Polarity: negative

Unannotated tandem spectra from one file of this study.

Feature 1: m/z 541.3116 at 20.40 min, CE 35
175.0370 81
193.0495 159
247.1893 34
275.2234 693
276.2268 91
287.2249 22
303.2207 53
307.2524 60
329.2385 33
333.2344 55
335.2501 999
336.2535 169
347.2512 126
365.2632 611
366.2669 89
405.2618 28
481.2845 432
482.2888 93
483.3003 177
484.3044 31
496.1975 94
505.2866 31
510.2861 28
523.2986 290
524.3018 54

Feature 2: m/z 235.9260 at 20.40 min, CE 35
101.9405 275
145.9303 999
178.0504 25
209.1154 23

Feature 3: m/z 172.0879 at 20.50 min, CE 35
111.0179 21
155.9896 999
156.9850 771

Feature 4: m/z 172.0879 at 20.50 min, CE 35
156.0114 999
157.0546 674

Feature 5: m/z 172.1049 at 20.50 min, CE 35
131.0023 21
155.9943 999
157.0263 781
158.0136 23

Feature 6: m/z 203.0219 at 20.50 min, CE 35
79.9364 20
79.9885 27
80.9917 82
123.0536 999

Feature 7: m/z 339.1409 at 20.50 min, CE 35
95.0229 39
113.0351 781
114.0386 29
157.0291 20
163.0919 999
164.0954 83
175.0414 693
176.0450 23
203.0216 30
225.0054 32
257.1064 70
258.1096 20
259.0860 73
259.1225 141
260.1172 257
277.2073 46
281.0007 32
295.0927 26
295.2190 75
321.1652 30
321.2009 87
321.2366 37

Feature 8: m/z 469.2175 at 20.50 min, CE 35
175.0434 109
193.0557 111
293.0424 60
293.1690 999
293.2044 62
294.1726 132
301.9171 65
321.1880 33
359.1862 43
389.1251 30
396.2541 48
401.1399 37
401.2233 26
405.0878 74
411.2053 25
411.2429 46
423.3170 37
431.2346 57
432.2371 21
450.3061 216
451.2412 22
451.2778 43
451.3121 34
452.3218 33

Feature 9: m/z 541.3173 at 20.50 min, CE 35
175.0433 35
193.0555 40
301.2112 397
302.2147 66
317.2439 29
319.2235 74
329.2451 31
333.2404 52
335.2561 999
336.2597 161
337.1112 62
343.2621 41
347.2572 107
351.2526 37
371.2595 27
375.2548 32
387.2561 22
389.2716 45
405.2680 30
435.2810 34
481.2905 259
482.2942 61
523.3048 177
524.3084 42

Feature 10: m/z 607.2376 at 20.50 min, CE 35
539.2028 25
539.2185 32
540.2388 26
561.1786 999
562.1210 244

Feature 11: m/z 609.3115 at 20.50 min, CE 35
541.2408 330
542.2034 24
563.1844 999
564.1298 304

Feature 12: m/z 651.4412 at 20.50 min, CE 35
202.0858 113
391.3166 194
392.3206 34
448.3431 214
449.3465 43
561.2778 71
576.4013 999
577.4049 248
583.2178 25
593.2183 24
609.4260 253
610.4298 69
633.4287 78
634.4318 21
